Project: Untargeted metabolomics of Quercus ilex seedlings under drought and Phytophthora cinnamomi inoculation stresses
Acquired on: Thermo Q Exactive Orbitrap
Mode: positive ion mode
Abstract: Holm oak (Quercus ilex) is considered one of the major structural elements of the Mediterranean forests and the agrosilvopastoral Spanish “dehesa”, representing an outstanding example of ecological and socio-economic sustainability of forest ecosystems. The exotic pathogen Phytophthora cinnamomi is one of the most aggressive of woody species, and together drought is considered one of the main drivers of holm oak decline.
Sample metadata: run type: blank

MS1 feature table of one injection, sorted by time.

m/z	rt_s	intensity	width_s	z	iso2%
231.9328	113	5.6e5	27	-	-
151.9604	113	2.1e5	24	-	-
145.9972	113	1.9e5	55	-	-
172.9520	114	6.4e5	134	-	-
187.9164	114	3.7e5	28	-	-
210.9324	114	2.9e5	31	-	-
186.9558	114	1.1e6	30	-	-
87.0439	114	4.1e5	236	-	-
156.9658	114	3.1e5	27	-	-
164.0339	115	4.7e5	52	-	-
145.9294	116	2.9e5	30	-	-
236.9381	116	2.6e5	42	-	-
257.2470	116	2.4e5	34	-	-
311.8992	116	2.5e5	59	-	-
155.0336	117	6.1e5	81	-	-
89.0595	117	5.8e5	96	-	-
171.0285	117	4.2e5	52	-	-
148.0390	117	3.7e5	55	-	-
121.0646	117	3.4e5	175	-	-
207.0478	117	2.9e5	52	-	-
128.9505	118	1.5e6	75	-	-
200.9719	119	7.0e5	60	-	-
190.9869	121	6.4e5	116	-	-
146.9611	121	5.3e5	61	-	-
150.9612	121	3.5e5	85	-	-
158.0026	122	2.5e5	59	-	-
96.9607	122	4.0e5	62	-	-
128.0190	124	3.2e5	123	-	-
144.9819	125	3.3e5	104	-	-
154.9414	127	4.1e5	142	-	-
152.0470	127	1.3e6	305	-	-
154.0441	127	4.3e5	273	-	-
142.9662	129	4.7e5	108	-	-
120.9806	133	1.1e6	3	-	-
171.0285	136	2.1e5	9	-	-
186.9923	137	9.4e5	63	-	-
163.0179	138	2.8e5	112	-	-
120.9806	141	1.2e6	88	-	-
128.9869	142	6.5e5	167	-	-
98.9872	143	2.6e5	15	-	-
130.9649	145	5.6e5	34	-	-
125.9860	146	7.7e5	40	1	-
134.9962	147	1.7e6	16	-	-
178.1223	147	5.7e5	20	-	-
130.9648	148	5.3e5	2	-	-
210.1122	149	2.3e5	36	-	-
125.9860	150	7.3e5	1	-	-
127.0750	150	1.9e5	3	-	-
153.9920	151	3.0e5	95	-	-
125.9860	153	7.9e5	2	-	-
130.9648	153	6.2e5	5	-	-
125.9860	156	8.4e5	4	-	-
125.9860	160	8.0e5	3	-	-
130.9648	162	6.3e5	7	-	-
149.0231	163	2.9e5	20	-	-
150.9686	163	8.4e5	126	-	-
267.1699	164	2.8e5	26	-	-
130.9648	164	5.8e5	3	-	-
196.1541	164	2.3e5	17	-	-
120.0195	164	2.1e5	178	-	-
208.1329	166	2.4e5	7	-	-
192.1380	167	8.1e5	10	1	-
171.0653	171	1.9e5	21	-	-
149.0231	173	2.7e5	10	-	-
163.9708	173	2.5e5	41	-	-
163.9834	173	2.1e5	5	-	-
163.9835	175	2.0e5	3	-	-
111.0230	175	1.1e6	2	-	-
105.9710	176	4.2e5	114	-	-
135.9816	178	3.8e5	137	-	-
111.0231	180	1.2e6	7	-	-
213.9587	181	3.4e5	161	-	-
149.9716	181	2.2e5	115	-	-
203.0160	182	1.9e5	165	-	-
113.0343	183	2.2e5	285	-	-
149.0231	184	2.8e5	11	-	-
238.9791	184	4.2e5	174	-	-
259.9642	184	3.3e5	149	-	-
122.9736	184	1.1e6	110	-	-
111.0231	185	1.1e6	36	-	-
141.0024	186	2.5e5	190	-	-
133.9659	186	4.9e5	173	-	-
163.9836	186	2.1e5	6	-	-
127.0750	187	2.0e5	3	-	-
152.9689	188	3.3e5	214	-	-
241.9535	189	6.9e5	177	-	-
119.0602	189	3.3e5	461	-	-
231.9693	189	2.7e5	87	-	-
164.9798	189	1.0e6	253	-	-
117.9709	190	3.7e5	195	-	-
163.9708	194	2.2e5	12	-	-
179.9915	194	3.4e5	131	-	-
165.9805	198	3.3e5	220	-	-
163.9832	198	2.0e5	6	-	-
127.0750	198	1.9e5	4	-	-
231.0835	199	2.8e5	6	-	-
102.9679	199	2.4e5	116	-	-
267.1699	200	1.2e6	4	1	-
217.1043	201	1.4e6	6	1	-
240.1801	201	6.2e5	5	-	-
195.1226	201	8.2e5	8	-	-
164.9768	205	7.4e5	262	-	-
163.9836	206	2.0e5	6	-	-
175.9965	207	1.9e5	192	-	-
579.1490	208	3.7e5	3	1	-
198.9848	210	5.0e5	291	-	-
125.9860	212	1.1e6	53	-	-
261.9532	213	7.4e5	182	-	-
145.9897	213	6.8e5	338	-	-
186.9676	214	8.0e5	280	-	-
157.0832	214	7.3e5	5	-	-
261.1305	216	1.4e6	8	1	-
239.1485	216	1.1e6	8	1	-
284.2064	216	8.8e5	8	-	-
256.1750	216	3.5e5	4	-	-
127.0750	216	2.0e5	2	-	-
149.0231	217	3.0e5	28	-	-
181.0829	217	4.3e5	8	-	-
136.0731	220	2.0e5	3	-	-
114.0912	220	1.8e6	3	-	-
127.0750	221	2.0e5	4	-	-
289.0703	222	8.9e5	4	1	-
334.1280	222	6.6e5	4	1	-
306.0968	222	4.7e5	4	-	-
313.0677	222	2.6e5	4	-	-
327.0260	222	2.1e5	4	-	-
171.0653	222	2.0e5	36	-	-
149.0231	223	3.3e5	5	-	-
169.0494	224	2.4e5	2	-	-
275.1097	226	2.0e5	3	-	-
284.2064	227	1.2e6	3	1	-
256.1750	227	4.8e5	3	-	-
239.1485	227	1.4e6	3	1	-
149.0230	227	3.1e5	2	-	-
169.0495	228	2.2e5	4	-	-
149.0230	229	2.8e5	3	-	-
175.0253	231	4.3e5	199	-	-
149.0230	233	3.0e5	5	-	-
127.0750	233	1.9e5	5	-	-
172.0323	235	5.9e5	222	-	-
169.0495	235	2.4e5	8	-	-
149.0230	238	2.9e5	3	-	-
163.9836	240	1.9e5	6	-	-
149.0230	241	3.0e5	3	-	-
163.9691	244	2.2e5	236	-	-
300.2013	245	9.7e5	4	1	-
283.1748	245	7.8e5	4	1	-
163.9834	245	2.0e5	5	-	-
305.1567	245	1.3e6	4	1	-
149.0230	246	3.1e5	2	-	-
127.0751	247	2.3e5	13	-	-
169.0496	247	2.4e5	40	-	-
305.1568	249	1.6e6	3	1	-
245.9849	249	3.8e5	196	-	-
149.0231	249	3.4e5	4	-	-
300.2014	250	1.0e6	3	1	-
283.1748	250	9.1e5	3	-	-
328.2326	250	7.4e5	3	1	-
319.1361	250	1.9e5	3	-	-
171.0653	250	1.9e5	29	-	-
149.0229	252	3.1e5	1	-	-
163.9832	254	1.9e5	4	-	-
149.0230	255	3.6e5	3	-	-
163.9834	257	1.9e5	3	-	-
130.9649	258	7.6e5	96	-	-
174.0319	259	2.7e5	170	-	-
116.9838	260	8.2e5	7	-	-
349.1252	260	2.1e5	3	-	-
171.0331	263	6.7e5	224	-	-
109.0646	264	2.4e5	178	-	-
171.0985	265	4.2e5	3	-	-
174.0285	266	4.6e5	297	-	-
349.1827	267	1.2e6	5	1	-
344.2274	267	1.5e6	5	1	-
372.2586	267	5.0e5	5	-	-
363.1619	267	1.9e5	5	-	-
358.2067	268	1.9e5	4	-	-
327.2008	269	6.4e5	5	1	-
149.0230	269	2.8e5	3	-	-
149.0230	272	2.8e5	6	-	-
88.9682	273	3.1e5	243	-	-
130.9649	276	7.1e5	17	-	-
127.0751	277	2.6e5	66	-	-
171.0650	277	1.9e5	5	-	-
149.0229	278	2.4e5	3	-	-
169.0495	278	2.2e5	35	-	-
210.0182	278	5.9e5	235	-	-
313.9245	281	2.9e5	193	-	-
149.0229	281	2.4e5	1	-	-
163.9828	281	1.9e5	9	-	-
149.0229	282	2.2e5	2	-	-
128.1067	284	4.0e5	7	-	-
306.1907	284	2.3e5	16	-	-
324.1589	285	2.3e5	7	-	-
271.1147	285	2.2e5	12	-	-
107.0281	285	2.3e5	249	-	-
371.2269	286	7.0e5	3	1	-
149.0228	286	2.5e5	2	-	-
388.2534	287	1.9e6	3	1	-
393.2088	287	1.4e6	3	1	-
402.2327	287	3.9e5	2	-	-
416.2847	287	3.7e5	3	-	-
407.1881	287	2.5e5	3	-	-
163.9835	287	1.9e5	9	-	-
247.9739	288	6.6e5	226	-	-
215.1249	288	3.2e5	15	-	-
168.0076	289	9.8e5	292	-	-
294.1908	290	2.1e5	10	-	-
294.9195	292	2.1e5	218	-	-
171.0653	292	2.0e5	20	-	-
163.9835	293	1.9e5	4	-	-
116.9899	293	1.9e5	3	-	-
149.0228	293	2.4e5	4	-	-
334.2219	293	3.9e5	4	-	-
88.0836	296	3.9e5	131	-	-
149.0229	296	2.4e5	4	-	-
85.0646	300	2.2e5	360	-	-
153.0335	301	1.2e6	327	-	-
194.0073	301	8.1e5	273	-	-
415.2532	302	5.2e5	3	-	-
432.2797	302	1.5e6	2	1	-
437.2350	302	1.0e6	3	1	-
460.3109	302	2.6e5	2	-	-
227.9743	302	2.1e5	218	-	-
149.0230	302	2.8e5	4	-	-
446.2590	302	2.2e5	2	-	-
239.0885	303	2.3e5	9	-	-
223.9974	304	1.9e5	221	-	-
149.0228	305	2.3e5	2	-	-
210.1096	307	8.3e5	3	-	-
130.9649	307	8.1e5	46	-	-
170.1172	307	7.6e5	3	-	-
188.1278	307	4.7e5	3	-	-
233.1855	307	2.5e5	3	-	-
106.9635	307	1.9e5	181	-	-
116.9901	307	2.0e5	11	-	-
226.1409	308	3.7e5	6	-	-
172.1329	309	8.1e5	6	1	-
194.1147	309	6.2e5	5	-	-
149.0228	309	2.9e5	4	-	-
217.1907	309	2.4e5	6	-	-
149.0229	311	2.3e5	2	-	-
159.0649	312	8.6e5	8	-	-
264.1438	312	3.4e5	6	-	-
171.0653	312	1.9e5	22	-	-
241.0678	313	1.3e6	6	-	-
236.1124	313	5.3e5	7	-	-
149.0229	313	2.7e5	4	-	-
181.0017	315	2.1e5	309	-	-
476.3059	315	8.9e5	2	1	-
481.2612	315	6.2e5	3	1	-
459.2793	316	3.6e5	2	-	-
149.0225	317	2.2e5	2	-	-
197.0066	317	5.0e5	261	-	-
109.0645	318	2.0e5	4	-	-
116.9899	321	2.2e5	3	-	-
169.0496	324	2.1e5	33	-	-
149.0229	325	2.6e5	5	-	-
197.0778	327	3.5e5	8	-	-
525.2873	327	4.3e5	3	-	-
503.3053	327	2.5e5	2	-	-
520.3320	328	5.5e5	3	1	-
119.9793	329	3.1e5	268	-	-
149.0229	329	2.4e5	2	-	-
214.9624	329	9.3e5	367	-	-
130.9649	330	8.1e5	9	-	-
149.0222	331	2.4e5	3	-	-
109.0646	332	2.3e5	22	-	-
231.0111	333	1.9e5	310	-	-
164.0784	333	2.1e5	8	-	-
189.0882	336	3.7e5	3	-	-
163.0751	336	1.7e6	8	-	-
185.0569	336	3.4e5	8	-	-
564.3582	338	3.1e5	3	-	-
149.0229	338	2.6e5	10	-	-
167.1065	338	2.6e5	4	-	-
569.3135	338	2.2e5	3	-	-
240.9249	339	2.3e5	213	-	-
107.0853	341	2.3e5	28	-	-
119.9866	341	1.4e6	300	-	-
169.1220	342	3.0e5	37	-	-
120.9944	342	2.1e5	216	-	-
102.9700	343	1.8e6	7	-	-
191.1038	343	2.8e5	8	-	-
130.9649	343	7.6e5	12	-	-
223.1299	344	3.3e5	10	-	-
209.1142	344	2.3e5	10	-	-
229.1405	346	2.0e5	14	-	-
329.1567	346	2.7e5	5	-	-
277.1407	348	4.2e5	5	-	-
149.0231	348	2.8e5	17	-	-
219.1376	348	5.5e5	4	1	-
103.0752	349	1.3e6	92	-	-
130.9649	351	7.6e5	5	-	-
109.0646	351	2.3e5	24	-	-
102.9701	351	1.8e6	12	-	-
167.1067	351	2.5e5	15	-	-
127.0751	351	2.2e5	222	-	-
149.0057	352	2.2e5	21	-	-
130.9649	352	7.0e5	2	-	-
181.0284	353	8.6e5	294	-	-
246.9888	353	2.9e5	344	-	-
215.0699	353	6.6e5	5	1	-
266.9338	353	4.4e5	243	-	-
237.0518	353	3.1e5	5	-	-
130.9649	354	7.3e5	3	-	-
167.1065	355	2.2e5	3	-	-
197.0780	355	5.9e5	6	-	-
175.0962	356	2.5e5	7	-	-
143.0701	356	2.6e5	42	-	-
143.1065	357	2.4e5	211	-	-
251.1849	357	2.4e5	12	-	-
169.0496	357	1.9e5	17	-	-
163.1326	357	7.1e5	6	-	-
273.1669	357	4.2e5	10	-	-
167.1066	357	2.5e5	3	-	-
149.0180	357	2.0e5	12	-	-
208.1904	358	2.4e5	6	-	-
185.1144	358	1.8e6	6	1	-
149.0215	359	2.2e5	5	-	-
107.0701	359	1.9e5	10	-	-
130.9650	359	8.2e5	5	-	-
125.0959	359	6.3e5	10	-	-
102.9701	361	1.7e6	5	-	-
223.0936	362	2.7e5	6	-	-
123.1166	362	4.9e5	9	-	-
183.0778	362	3.8e5	4	-	-
157.0494	362	3.5e5	32	-	-
149.0187	362	2.1e5	8	-	-
161.0959	363	7.6e5	6	-	-
201.0884	363	2.9e5	5	-	-
135.0230	364	4.2e5	349	-	-
149.0231	364	2.6e5	7	-	-
171.1489	366	4.4e5	206	-	-
181.0707	366	2.4e5	14	-	-
130.9649	366	7.4e5	4	-	-
189.0370	366	3.1e5	10	-	-
149.0070	367	1.9e5	5	-	-
149.0230	367	2.7e5	2	-	-
195.0868	367	3.0e5	15	-	-
223.1300	368	6.5e5	9	-	-
269.1355	368	2.0e5	6	-	-
102.9701	368	1.7e6	4	-	-
191.1038	368	3.4e5	9	-	-
149.0229	369	2.2e5	5	-	-
116.9816	369	2.8e5	8	-	-
130.9649	370	7.1e5	3	-	-
133.1010	370	2.1e5	9	-	-
89.1071	370	2.3e5	214	-	-
102.9700	371	1.6e6	2	-	-
83.0853	371	1.3e6	88	1	-
237.1093	371	5.1e5	5	-	-
255.1198	372	2.2e5	7	-	-
102.9700	372	1.7e6	1	-	-
149.0194	373	2.2e5	6	-	-
130.9650	374	7.4e5	5	-	-
149.0230	374	2.5e5	8	-	-
116.9901	376	3.0e5	10	-	-
311.1462	378	2.0e5	6	-	-
130.9649	378	6.7e5	1	-	-
174.1850	378	2.1e5	3	-	-
183.1017	378	2.1e5	24	-	-
217.1431	379	6.5e5	4	-	-
203.1275	379	3.9e5	3	-	-
149.0070	379	2.3e5	14	-	-
206.1384	379	2.0e5	3	-	-
229.1405	379	2.6e5	3	-	-
169.0497	379	1.9e5	15	-	-
149.0195	380	2.2e5	8	-	-
130.9649	380	7.4e5	3	-	-
163.0387	380	4.2e5	7	-	-
116.9900	380	3.5e5	16	-	-
217.0468	381	2.7e5	5	-	-
149.0224	381	2.3e5	4	-	-
172.1329	382	2.1e5	7	-	-
227.1249	383	1.1e6	5	-	-
195.0987	383	7.5e5	5	-	-
130.9650	383	7.1e5	3	-	-
187.1326	383	5.0e5	6	-	-
169.0859	383	2.3e5	32	-	-
109.1010	384	5.0e5	9	-	-
235.0937	384	2.2e5	3	-	-
116.9814	385	3.3e5	15	-	-
130.9649	386	7.3e5	2	-	-
213.1455	386	2.9e5	4	-	-
195.1018	387	5.0e5	4	-	-
249.1093	387	4.0e5	5	-	-
130.9650	387	7.7e5	6	-	-
155.1064	387	6.8e5	9	-	-
272.1853	387	2.3e5	5	-	-
149.0185	389	2.5e5	6	-	-
234.2060	390	3.3e5	3	-	-
157.0494	390	3.2e5	13	-	-
109.0646	391	3.0e5	27	-	-
339.1411	392	2.0e5	5	-	-
256.1307	393	2.1e5	2	-	-
172.1329	393	9.0e5	3	-	-
186.1485	393	6.3e5	3	-	-
263.2326	393	6.3e5	3	-	-
241.2032	393	2.8e5	3	-	-
